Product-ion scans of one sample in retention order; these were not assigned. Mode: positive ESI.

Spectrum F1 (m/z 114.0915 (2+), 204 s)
127.5060, 36
121.9381, 41
121.9233, 78
121.9057, 65
121.8976, 182
121.8780, 112
114.0917, 999
109.3107, 65
97.0652, 41
96.0812, 102
93.7497, 36
79.0549, 106
78.0382, 52
78.0261, 137
78.0182, 66
78.0129, 117
78.0021, 141
69.0708, 124

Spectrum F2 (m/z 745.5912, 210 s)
745.5923, 485
185.0768, 131
184.0733, 999
125.0001, 235
121.9146, 32
121.8701, 32
104.1074, 32
98.9847, 148
87.1003, 34
86.0971, 264
71.0737, 76
60.0815, 42

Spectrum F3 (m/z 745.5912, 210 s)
745.5924, 450
185.0770, 149
184.0734, 999
125.0001, 212
121.8959, 36
98.9848, 118
86.0971, 204
71.0738, 58
60.0817, 47

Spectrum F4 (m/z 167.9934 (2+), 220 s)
167.9938, 999
136.0219, 33
135.0137, 136
124.0219, 62
121.9228, 24
121.9120, 42
121.8939, 89
121.8676, 40
109.0112, 43
92.0501, 38
78.0358, 19
78.0266, 30
78.0210, 40
78.0164, 19
78.0109, 54
78.0037, 23
77.9982, 38
65.0393, 34

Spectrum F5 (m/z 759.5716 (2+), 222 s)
759.5727, 451
185.0770, 131
184.0734, 999
125.0001, 203
98.9847, 118
86.0971, 204
71.0738, 64
60.0816, 42

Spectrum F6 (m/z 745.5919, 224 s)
745.5929, 450
185.0768, 142
184.0734, 999
125.0001, 197
121.8907, 40
98.9847, 112
86.0971, 222
71.0737, 66
60.0816, 39

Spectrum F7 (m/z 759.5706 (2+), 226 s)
759.5729, 388
185.0768, 129
184.0733, 999
125.0001, 192
121.8931, 30
98.9846, 117
86.0971, 217
71.0737, 64
60.0815, 37

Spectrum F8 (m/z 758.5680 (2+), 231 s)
758.5700, 399
184.0734, 999
125.0001, 216
98.9847, 110
86.0971, 240
71.0737, 70
60.0816, 37

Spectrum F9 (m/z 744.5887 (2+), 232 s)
744.5894, 429
184.0734, 999
125.0001, 193
98.9847, 100
86.0971, 220
71.0737, 60
60.0816, 32

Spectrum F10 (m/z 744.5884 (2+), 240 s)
744.5892, 450
184.0733, 999
125.0000, 185
98.9847, 99
86.0971, 214
71.0737, 55
60.0816, 36

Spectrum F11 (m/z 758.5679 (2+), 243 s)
758.5698, 375
184.0734, 999
125.0000, 198
98.9847, 106
86.0971, 230
71.0737, 64
60.0816, 36

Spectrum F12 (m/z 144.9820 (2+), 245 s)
144.9816, 72
121.9664, 999
121.9343, 43
121.9199, 74
121.9090, 129
121.8964, 143
121.8856, 85
121.8670, 169
121.8492, 70
109.6965, 49
78.0244, 115
78.0186, 83
78.0122, 134
78.0072, 66
78.0025, 50
77.9972, 122
77.9880, 71
62.9299, 568

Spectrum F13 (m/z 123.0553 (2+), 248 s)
123.0556, 999
106.0292, 17
96.0450, 129
80.0502, 421
78.0342, 27
78.0192, 17
78.0089, 14
78.0012, 20
53.0394, 29

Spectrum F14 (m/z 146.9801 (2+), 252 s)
123.9646, 999
121.9391, 119
121.9231, 160
121.9126, 360
121.8961, 372
121.8737, 318
121.8512, 102
109.7596, 103
109.7394, 125
78.0356, 157
78.0269, 132
78.0218, 370
78.0134, 216
78.0019, 289
77.9964, 134
77.9902, 116
77.9857, 104
64.9281, 538

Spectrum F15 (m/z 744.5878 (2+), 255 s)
744.5891, 434
184.0733, 999
125.0000, 201
98.9847, 103
86.0971, 225
71.0738, 71
60.0816, 41

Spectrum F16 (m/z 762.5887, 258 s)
762.5924, 497
186.0776, 97
185.0768, 199
184.0734, 999
125.0000, 221
98.9847, 134
87.1002, 45
86.0971, 258
78.0218, 35
71.0737, 79
60.0816, 35

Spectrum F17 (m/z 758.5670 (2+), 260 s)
758.5699, 394
184.0734, 999
125.0000, 191
98.9846, 105
86.0971, 227
71.0737, 68
60.0816, 40

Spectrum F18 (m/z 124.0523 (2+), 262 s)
107.0325, 51
97.0483, 300
96.0450, 89
81.0535, 999
80.0502, 280
79.0380, 47
54.0428, 43

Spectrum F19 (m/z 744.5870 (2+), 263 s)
744.5897, 392
184.0734, 999
125.0001, 189
98.9848, 98
86.0971, 220
71.0737, 62
60.0816, 39

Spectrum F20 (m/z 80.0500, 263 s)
80.0502, 999
78.0358, 32
78.0275, 17
78.0227, 108
78.0096, 62
78.0041, 31
77.9990, 93
77.9888, 53
77.9777, 17
53.0396, 31
53.0202, 18

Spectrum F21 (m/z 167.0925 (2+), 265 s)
167.0928, 999
139.0981, 521
126.6846, 62
122.0717, 294
121.9143, 180
121.9055, 159
121.8879, 141
121.8766, 90
121.8661, 118
121.8446, 61
81.0455, 672
78.0323, 76
78.0240, 191
78.0185, 134
78.0097, 96
77.9983, 129
77.9874, 73
54.0347, 72

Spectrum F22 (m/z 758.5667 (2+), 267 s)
758.5707, 384
184.0734, 999
125.0001, 192
98.9847, 102
86.0971, 232
71.0737, 62
60.0816, 35

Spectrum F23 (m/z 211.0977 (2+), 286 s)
215.1121, 24
211.0977, 999
194.0715, 86
184.0866, 55
167.0601, 22
121.9164, 45
121.9058, 28
121.8941, 32
121.8834, 28
121.8671, 61
121.8398, 21
108.9117, 19
108.9042, 23
78.0317, 30
78.0207, 64
78.0095, 40
77.9953, 39
77.9873, 29

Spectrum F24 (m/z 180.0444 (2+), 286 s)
180.0446, 999
152.0498, 234
133.0358, 817
121.9128, 598
121.9026, 347
121.8890, 705
121.8725, 544
115.0256, 303
90.0006, 215
89.0102, 316
86.0454, 585
78.0214, 588
78.0172, 275
78.0101, 526
78.0018, 326
77.9962, 225
77.9874, 294
61.0025, 354

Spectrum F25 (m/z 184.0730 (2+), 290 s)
184.0735, 999
127.8229, 100
125.0000, 247
121.9286, 127
121.9177, 231
121.9068, 253
121.8952, 319
121.8839, 242
121.8678, 450
121.8500, 101
98.9848, 192
86.0970, 452
78.0313, 269
78.0201, 453
78.0085, 283
77.9999, 351
77.9860, 158
77.9763, 120

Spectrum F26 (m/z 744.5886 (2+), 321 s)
744.5889, 421
184.0733, 999
125.0001, 202
104.1076, 30
98.9847, 101
86.0971, 209
71.0737, 61
60.0816, 33

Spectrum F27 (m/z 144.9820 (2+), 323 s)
144.9826, 75
121.9663, 999
121.9383, 47
121.9254, 45
121.9214, 78
121.9107, 95
121.8928, 225
121.8840, 52
121.8716, 163
121.8620, 58
121.8501, 58
78.0356, 50
78.0306, 85
78.0218, 127
78.0133, 120
78.0018, 140
77.9966, 74
62.9299, 438

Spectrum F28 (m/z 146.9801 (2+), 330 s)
146.9804, 94
127.9865, 115
123.9647, 999
121.9195, 267
121.8978, 308
121.8868, 189
121.8709, 385
121.8545, 111
121.8446, 98
109.7283, 130
78.0351, 187
78.0242, 357
78.0130, 298
77.9987, 322
77.9907, 118
77.9859, 119
64.9281, 470
54.1809, 90

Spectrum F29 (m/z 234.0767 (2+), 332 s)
234.0768, 814
213.3499, 87
144.9930, 999
121.9328, 86
121.9187, 249
121.9073, 112
121.8921, 378
121.8729, 293
121.8530, 109
121.8434, 82
112.0738, 175
78.0354, 110
78.0305, 93
78.0223, 363
78.0098, 194
77.9996, 336
77.9891, 112
77.9785, 80

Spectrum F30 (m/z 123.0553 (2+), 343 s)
127.7592, 57
127.7467, 44
123.0555, 999
109.5330, 77
109.4248, 42
96.0449, 157
93.7459, 58
80.0502, 390
78.0317, 84
78.0279, 60
78.0241, 161
78.0188, 97
78.0103, 197
77.9996, 212
77.9953, 72
77.9896, 100
75.1771, 42
54.1673, 45

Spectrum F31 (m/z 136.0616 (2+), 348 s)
136.0619, 999
127.7453, 27
121.9387, 39
121.9296, 33
121.9135, 135
121.8957, 97
121.8852, 39
121.8739, 101
121.8626, 42
121.8515, 45
119.0352, 119
78.0329, 54
78.0244, 60
78.0186, 70
78.0104, 92
77.9989, 118
77.9880, 58
54.1681, 26

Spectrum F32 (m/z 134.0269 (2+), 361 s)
134.0273, 132
121.9344, 76
121.9256, 77
121.9117, 206
121.9012, 162
121.8857, 176
121.8671, 212
121.8574, 84
121.8475, 75
88.0222, 999
78.0319, 112
78.0272, 92
78.0196, 155
78.0147, 147
78.0072, 78
77.9980, 176
77.9875, 107
58.9958, 142

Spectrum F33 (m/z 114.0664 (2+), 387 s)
121.9173, 104
121.9062, 133
121.8891, 289
121.8696, 194
121.8484, 87
114.0666, 999
108.7818, 80
108.7739, 78
96.0817, 89
86.0719, 79
79.0550, 132
78.0321, 84
78.0192, 255
78.0112, 119
78.0060, 85
78.0006, 137
77.9950, 110
69.0707, 86

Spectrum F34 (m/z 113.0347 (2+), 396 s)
127.1902, 34
121.9364, 37
121.9264, 39
121.9098, 80
121.8933, 96
121.8713, 84
113.0350, 999
109.0444, 34
96.0085, 451
95.0610, 68
95.0244, 60
78.0310, 46
78.0229, 80
78.0173, 37
78.0087, 69
77.9973, 93
77.9864, 44
70.0295, 603

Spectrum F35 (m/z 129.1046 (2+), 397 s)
129.1049, 999
121.9337, 28
121.9166, 66
121.9059, 32
121.8882, 85
121.8767, 25
121.8660, 76
111.0814, 611
101.0698, 109
100.0939, 92
98.0782, 96
83.0594, 29
78.0316, 25
78.0228, 74
78.0084, 47
77.9968, 53
77.9862, 26
57.0528, 25

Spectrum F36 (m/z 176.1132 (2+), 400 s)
176.1137, 36
129.1049, 999
111.0815, 182

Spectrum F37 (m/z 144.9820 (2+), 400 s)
144.9825, 63
127.2002, 59
121.9665, 999
121.9105, 140
121.8984, 64
121.8875, 146
121.8688, 151
93.7488, 41
78.0567, 44
78.0327, 79
78.0218, 183
78.0166, 49
78.0145, 41
78.0093, 133
78.0005, 153
77.9909, 44
77.9863, 62
62.9299, 434

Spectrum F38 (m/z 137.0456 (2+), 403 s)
137.0459, 999
121.9162, 18
121.8998, 23
121.8910, 31
121.8799, 11
121.8715, 19
121.8590, 18
119.0356, 114
110.0352, 120
94.0406, 61
82.0406, 20
78.0229, 15
78.0148, 21
78.0099, 18
78.0040, 13
78.0000, 13
77.9941, 13
55.0299, 29

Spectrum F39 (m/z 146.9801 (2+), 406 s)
128.0365, 87
123.9646, 999
121.9369, 129
121.9282, 112
121.9124, 390
121.9043, 107
121.8904, 406
121.8700, 378
121.8501, 118
109.7738, 124
109.7550, 119
78.0325, 208
78.0200, 348
78.0157, 85
78.0076, 148
77.9983, 344
77.9880, 142
64.9281, 449

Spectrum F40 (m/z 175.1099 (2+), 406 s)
129.1051, 85
128.1012, 999
127.1374, 50
121.9387, 51
121.9153, 140
121.9055, 81
121.8897, 175
121.8689, 134
121.8606, 48
110.0781, 177
78.0313, 57
78.0236, 120
78.0185, 69
78.0107, 136
78.0006, 128
77.9955, 51
77.9856, 55
72.0816, 62

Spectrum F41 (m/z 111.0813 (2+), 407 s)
121.9323, 76
121.9148, 122
121.9031, 85
121.8956, 68
121.8855, 145
121.8729, 61
121.8619, 113
111.0815, 999
101.0698, 448
83.0596, 80
78.0344, 54
78.0296, 54
78.0247, 54
78.0201, 150
78.0110, 86
77.9989, 147
77.9872, 65
57.0528, 101

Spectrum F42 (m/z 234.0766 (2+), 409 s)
234.0770, 882
213.3593, 30
163.0038, 42
144.9931, 999
121.9087, 80
121.8939, 41
121.8832, 47
121.8630, 64
112.0735, 203
78.0312, 34
78.0181, 56
78.0106, 44
78.0005, 41
77.9948, 46
77.9848, 37

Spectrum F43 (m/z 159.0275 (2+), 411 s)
159.0282, 999
121.9327, 300
121.9138, 815
121.9018, 523
121.8939, 450
121.8832, 571
121.8698, 815
121.8583, 314
121.8459, 313
109.0338, 263
109.0243, 239
78.0318, 320
78.0221, 619
78.0161, 556
78.0066, 597
77.9998, 503
77.9941, 333
77.9870, 319

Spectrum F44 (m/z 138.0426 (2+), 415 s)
121.9126, 253
121.8955, 166
121.8845, 132
121.8721, 200
120.0394, 999
111.0390, 883
111.0320, 128
110.0352, 313
95.0437, 447
95.0374, 115
94.0406, 168
83.0439, 138
82.0406, 167
78.0284, 106
78.0192, 204
78.0101, 182
77.9979, 234
55.0299, 175

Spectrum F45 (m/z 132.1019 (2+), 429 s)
121.9330, 100
121.9208, 64
121.9118, 280
121.8895, 328
121.8719, 157
121.8612, 97
121.8446, 108
109.7409, 83
86.0972, 999
78.0337, 83
78.0293, 82
78.0230, 148
78.0177, 67
78.0111, 100
78.0060, 89
77.9977, 253
77.9885, 89
77.9832, 71

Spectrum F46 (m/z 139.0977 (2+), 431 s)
139.0980, 329
122.0715, 412
121.9131, 150
121.8894, 216
121.8783, 70
121.8600, 121
121.8423, 64
92.1109, 622
81.0454, 999
78.0278, 80
78.0212, 147
78.0156, 64
78.0090, 152
78.0034, 63
77.9992, 72
77.9939, 112
77.9850, 89
54.0347, 107

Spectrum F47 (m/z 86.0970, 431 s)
86.0970, 969
78.0301, 464
78.0192, 999
78.0122, 244
78.0068, 602
77.9981, 789
77.9890, 326
77.9840, 417
77.9749, 227

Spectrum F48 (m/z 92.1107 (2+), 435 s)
109.7328, 233
109.7221, 256
109.6971, 245
92.1110, 999
84.3167, 191
78.0319, 316
78.0282, 202
78.0209, 813
78.0153, 347
78.0088, 829
78.0034, 379
77.9937, 744
77.9845, 420
77.9750, 174
63.3486, 163
56.0131, 439
52.0192, 205

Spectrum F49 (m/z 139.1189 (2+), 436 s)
122.0715, 312
121.9331, 48
121.9165, 38
121.9088, 113
121.8912, 58
121.8803, 70
121.8694, 47
121.8587, 76
92.1109, 999
81.0455, 860
78.0291, 59
78.0212, 43
78.0157, 49
78.0075, 74
77.9966, 107
77.9909, 40
77.9855, 32
54.0347, 68

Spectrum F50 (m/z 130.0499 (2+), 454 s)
130.0501, 107
121.9059, 59
121.8847, 78
121.8690, 53
84.0451, 999
78.0215, 66
78.0103, 40
77.9963, 76
56.0503, 56

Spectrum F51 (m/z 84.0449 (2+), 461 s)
93.7492, 25
84.0451, 999
78.0308, 89
78.0203, 164
78.0091, 139
78.0044, 79
77.9962, 121
77.9919, 53
77.9837, 30
77.9754, 32
73.4817, 35
72.1451, 27
70.2131, 27
56.0503, 635

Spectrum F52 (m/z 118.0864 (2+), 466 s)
121.9330, 33
121.9114, 108
121.8888, 108
121.8635, 80
121.8473, 23
121.8380, 23
118.0866, 999
109.8186, 22
78.0344, 26
78.0301, 35
78.0247, 34
78.0190, 90
78.0080, 56
78.0000, 38
77.9945, 42
77.9865, 44
59.0738, 235
58.0660, 362

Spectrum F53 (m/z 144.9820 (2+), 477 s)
144.9825, 58
121.9664, 999
121.9321, 59
121.9073, 100
121.9003, 85
121.8934, 145
121.8820, 100
121.8632, 126
121.8438, 77
78.0302, 53
78.0229, 99
78.0177, 75
78.0103, 127
78.0049, 53
78.0000, 81
77.9946, 94
77.9850, 70
62.9299, 545

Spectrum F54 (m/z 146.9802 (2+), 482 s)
127.3851, 100
127.3751, 82
123.9647, 999
121.9316, 121
121.9121, 408
121.8896, 534
121.8741, 136
121.8633, 262
109.2076, 176
94.6635, 77
78.0305, 167
78.0198, 399
78.0094, 345
78.0011, 124
77.9955, 245
77.9878, 118
77.9741, 92
64.9281, 550

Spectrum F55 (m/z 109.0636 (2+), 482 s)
121.9089, 83
121.8904, 148
121.8751, 35
121.8641, 81
78.0338, 35
78.0190, 92
78.0097, 103
78.0016, 41
77.9961, 62
77.9888, 35
77.9759, 31
63.0182, 999
60.0574, 420

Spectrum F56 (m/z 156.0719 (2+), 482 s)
156.0719, 133
138.0486, 692
121.9165, 38
121.9050, 38
121.8924, 71
121.8735, 34
121.8624, 43
109.0637, 999
107.0658, 225
91.0404, 127
78.0678, 61
78.0327, 40
78.0206, 74
78.0079, 39
77.9981, 71
77.0281, 48
63.0182, 594
60.0574, 974

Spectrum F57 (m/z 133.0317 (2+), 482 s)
133.0320, 344
121.9075, 96
121.8847, 87
121.8668, 129
105.0011, 81
87.1005, 67
87.0269, 999
85.0290, 121
85.0112, 107
78.0310, 48
78.0192, 124
78.0074, 75
77.9987, 117
77.0063, 45
72.0035, 56
61.0115, 694
58.9957, 112
57.0344, 55

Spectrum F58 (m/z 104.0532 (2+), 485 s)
121.9430, 33
121.9236, 38
121.9125, 74
121.9041, 59
121.8916, 114
121.8769, 69
121.8660, 46
121.8506, 45
78.0335, 43
78.0292, 40
78.0226, 105
78.0181, 38
78.0125, 90
77.9986, 50
77.9905, 40
62.9299, 79
61.0115, 999
56.0503, 367

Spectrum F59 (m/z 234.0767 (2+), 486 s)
234.0770, 920
213.3571, 42
163.0035, 49
144.9931, 999
121.9319, 37
121.9168, 42
121.9056, 48
121.8894, 88
121.8672, 85
112.0736, 226
78.0283, 34
78.0199, 82
78.0151, 41
78.0043, 40
77.9954, 57
77.9852, 31

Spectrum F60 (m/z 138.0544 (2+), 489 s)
138.0567, 783
121.9107, 57
121.8960, 62
121.8647, 43
110.0604, 121
109.0510, 43
108.0111, 63
94.0659, 167
91.0404, 999
89.0425, 138
89.0250, 66
78.0222, 81
77.9987, 72
75.0138, 60
63.0182, 619
61.0026, 92
60.0444, 51
57.0529, 66

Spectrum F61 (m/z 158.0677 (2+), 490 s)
140.0443, 558
121.9316, 141
121.9201, 154
121.9097, 496
121.8887, 470
121.8729, 300
121.8622, 176
121.8465, 198
111.0595, 919
78.0289, 206
78.0250, 150
78.0193, 365
78.0086, 279
78.0006, 384
77.9948, 151
77.9868, 232
65.0139, 618
60.0574, 999

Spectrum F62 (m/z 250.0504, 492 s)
250.0506, 999
212.9783, 308
160.9667, 661
127.0945, 209
121.9358, 197
121.9180, 358
121.9072, 191
121.8989, 199
121.8898, 628
121.8773, 236
121.8673, 599
121.8454, 171
78.0350, 229
78.0261, 295
78.0209, 544
78.0121, 321
78.0008, 467
77.9947, 191

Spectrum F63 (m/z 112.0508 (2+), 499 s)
121.9363, 23
121.9152, 68
121.8954, 70
121.8710, 59
121.8282, 16
112.0510, 999
109.4611, 15
95.0609, 181
95.0246, 316
94.0405, 41
78.0336, 38
78.0228, 63
78.0128, 35
78.0002, 59
77.9915, 21
77.9866, 21
69.0455, 73
67.0299, 16

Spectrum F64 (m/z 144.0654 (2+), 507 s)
144.0663, 104
121.9215, 127
121.9110, 314
121.9009, 147
121.8907, 491
121.8759, 185
121.8652, 187
116.0708, 178
98.0607, 999
78.0357, 129
78.0258, 173
78.0204, 293
78.0099, 304
78.0023, 251
77.9970, 99
77.9891, 116
70.0660, 396
68.0502, 117

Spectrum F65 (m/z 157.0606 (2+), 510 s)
157.0608, 440
121.9380, 51
121.9128, 152
121.8950, 137
121.8841, 60
121.8721, 102
121.8499, 40
121.8404, 53
111.0557, 999
83.0610, 167
82.0534, 189
78.0323, 68
78.0241, 98
78.0184, 77
78.0099, 121
77.9985, 142
77.9871, 71
77.9757, 41

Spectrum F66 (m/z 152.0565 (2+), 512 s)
152.0567, 999
135.0303, 68
128.0461, 54
121.9175, 30
121.9030, 55
121.8939, 62
121.8751, 34
121.8644, 38
121.8600, 23
121.8467, 20
110.0355, 93
109.4972, 22
78.0274, 40
78.0228, 44
78.0153, 61
78.0105, 43
78.0011, 45
77.9936, 22

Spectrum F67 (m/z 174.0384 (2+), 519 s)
174.0388, 999
127.5407, 151
127.5139, 147
121.9403, 138
121.9181, 490
121.9036, 369
121.8940, 739
121.8756, 506
121.8582, 234
109.3444, 140
78.0567, 152
78.0359, 256
78.0288, 162
78.0243, 530
78.0169, 389
78.0121, 452
78.0024, 496
77.9937, 228

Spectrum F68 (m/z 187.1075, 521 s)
187.1076, 212
121.9363, 63
121.9153, 175
121.9027, 75
121.8939, 216
121.8770, 76
121.8663, 169
121.8516, 52
78.0357, 49
78.0300, 70
78.0252, 58
78.0199, 157
78.0137, 67
78.0090, 119
78.0008, 151
77.9953, 39
77.9870, 84
70.0659, 999

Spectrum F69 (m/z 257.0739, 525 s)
257.0743, 999
212.8349, 27
180.8706, 9
167.0435, 18
121.9366, 14
121.9116, 51
121.8969, 17
121.8861, 45
121.8663, 44
121.8475, 16
110.0717, 26
78.0331, 21
78.0209, 46
78.0125, 11
78.0074, 17
78.0022, 14
77.9968, 39
77.9871, 17

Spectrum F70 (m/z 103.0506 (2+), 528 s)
121.9404, 168
121.9238, 224
121.9137, 643
121.8969, 711
121.8744, 613
121.8639, 267
121.8522, 251
121.8421, 204
86.0243, 548
78.0363, 296
78.0276, 283
78.0223, 733
78.0138, 424
78.0024, 508
77.9907, 195
77.9858, 211
75.0560, 999
58.0296, 351

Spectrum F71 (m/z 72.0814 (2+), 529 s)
78.0229, 42
77.9976, 42
72.0816, 651
57.0581, 362
56.0503, 69
55.0551, 999
53.0394, 49

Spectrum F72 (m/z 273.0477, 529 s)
273.0488, 546
180.1030, 290
127.0853, 371
121.9334, 280
121.9198, 555
121.9092, 415
121.8956, 999
121.8654, 733
121.8470, 386
108.9549, 344
78.0325, 336
78.0251, 520
78.0200, 475
78.0163, 333
78.0129, 671
78.0073, 378
77.9975, 683
77.9882, 371

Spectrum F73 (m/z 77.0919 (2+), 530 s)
77.0920, 497
61.0652, 274
60.0574, 43
59.0685, 999
57.0528, 35

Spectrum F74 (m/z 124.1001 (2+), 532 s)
121.9145, 65
121.8911, 86
121.8646, 48
78.0194, 56
78.0080, 37
77.9989, 68
77.0920, 999
59.0685, 235

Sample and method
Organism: Mus musculus
Mass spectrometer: Thermo Q Exactive HF hybrid Orbitrap
Study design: Mouse pancreatic cancer cells were treated with the glutamine antagonist DON, its pro-drug DRP-104, or vehicle to study effects on cellular metabolism. The design compares treated and vehicle cells by untargeted HILIC LC-MS metabolomics.
Sample: material: cultured cells; treatment: DON (6-diazo-5-oxo-L-norleucine); chromatography: HILIC; SeQuant ZIC- pHILIC (150 x 2.1mm, 5um)
Project: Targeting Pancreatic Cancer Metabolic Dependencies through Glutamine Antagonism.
